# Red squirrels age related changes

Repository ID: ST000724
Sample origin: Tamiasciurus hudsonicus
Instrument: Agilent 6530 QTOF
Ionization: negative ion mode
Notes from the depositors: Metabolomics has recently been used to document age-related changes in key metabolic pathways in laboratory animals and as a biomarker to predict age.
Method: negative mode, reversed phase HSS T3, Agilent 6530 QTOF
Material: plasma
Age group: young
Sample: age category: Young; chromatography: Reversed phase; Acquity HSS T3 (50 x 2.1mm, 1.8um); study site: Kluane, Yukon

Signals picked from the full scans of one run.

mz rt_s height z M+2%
728.525 1488 1.2e4 1 14
828.578 1489 1.2e5 1 13
818.557 1489 1.4e4 - -
596.526 1489 7.8e3 1 9
740.524 1490 3.0e4 1 -
896.564 1490 1.1e4 1 -
812.582 1491 1.1e4 1 16
748.530 1493 8.9e4 1 12
760.530 1493 9.2e3 1 20
724.529 1493 3.4e4 1 13
788.581 1493 1.2e4 1 -
804.578 1494 2.4e5 1 12
794.548 1494 2.1e4 1 45
716.524 1494 2.7e4 1 11
774.545 1494 7.6e3 1 21
700.529 1495 3.5e4 1 12
367.359 1495 7.1e4 1 4
435.345 1495 1.8e4 1 6
496.286 1495 1.1e4 1 12
435.346 1496 1.8e4 1 6
872.564 1496 1.7e4 1 15
540.312 1496 8.7e3 1 15
217.952 1498 1.3e4 1 6
838.597 1499 2.1e4 1 14
878.592 1499 5.4e4 1 20
946.579 1499 9.2e3 1 22
814.596 1502 9.6e3 1 -
898.578 1502 7.5e3 1 21
790.543 1502 2.5e4 1 19
750.545 1502 1.3e4 1 16
748.529 1503 8.6e3 1 -
922.581 1503 7.3e3 1 19
712.529 1503 7.9e3 1 16
726.545 1504 3.1e4 1 12
844.565 1504 1.6e4 1 45
854.594 1504 2.5e5 1 14
774.545 1504 9.1e3 1 24
736.530 1505 2.1e4 1 -
766.542 1507 6.3e5 1 12
738.543 1508 1.0e4 1 17
762.545 1508 7.6e3 1 18
830.595 1508 2.6e5 1 13
712.529 1509 1.2e4 1 -
742.542 1510 7.7e5 1 12
833.594 1510 7.5e3 - -
714.543 1511 8.3e3 1 14
724.530 1511 1.2e5 1 -
820.566 1511 1.7e4 1 47
610.542 1512 3.1e4 1 10
600.513 1512 8.9e3 1 45
898.580 1513 1.5e4 1 -
880.609 1514 1.3e4 1 28
173.930 1516 1.1e4 - -
818.592 1517 2.0e4 1 -
129.936 1518 8.9e3 - -
217.952 1520 1.4e4 1 -
726.545 1522 3.1e4 1 12
774.545 1524 3.1e4 1 -
790.597 1524 9.8e3 1 17
803.630 1526 2.1e4 1 15
856.610 1526 1.1e5 1 16
924.595 1526 1.4e4 1 20
173.930 1526 1.2e4 - -
768.557 1526 1.1e4 1 17
846.582 1527 1.1e4 1 47
880.609 1527 7.5e3 1 -
750.546 1530 1.3e5 1 12
818.533 1531 9.2e3 1 -
806.592 1532 1.2e4 1 15
776.561 1534 1.8e4 1 16
656.584 1534 8.9e3 1 13
646.555 1535 1.1e4 1 38
742.531 1535 9.9e3 1 20
726.546 1535 6.5e4 1 13
794.533 1535 1.0e4 1 -
844.606 1536 2.2e4 1 22
173.926 1539 8.6e3 - -
840.612 1540 2.4e4 1 18
820.549 1541 7.4e3 1 -
900.594 1542 1.3e4 1 21
752.562 1543 1.8e5 1 12
832.609 1544 1.3e5 1 14
822.578 1544 1.3e4 1 44
744.555 1544 2.9e4 1 13
816.612 1544 2.2e4 1 15
173.929 1544 8.6e3 - -
728.561 1545 1.9e5 1 11
796.548 1548 9.4e3 1 14
855.660 1550 1.2e4 1 19
395.389 1555 1.6e4 1 5
858.623 1559 2.9e4 1 18
926.610 1560 8.9e3 1 18
628.544 1571 1.8e4 1 40
724.519 1571 1.5e4 1 21
638.573 1571 1.0e4 1 11
728.560 1576 7.6e3 1 16
465.305 1583 1.5e4 1 11
818.629 1589 7.2e3 1 18
831.661 1589 2.1e4 1 18
730.577 1590 1.5e4 1 13
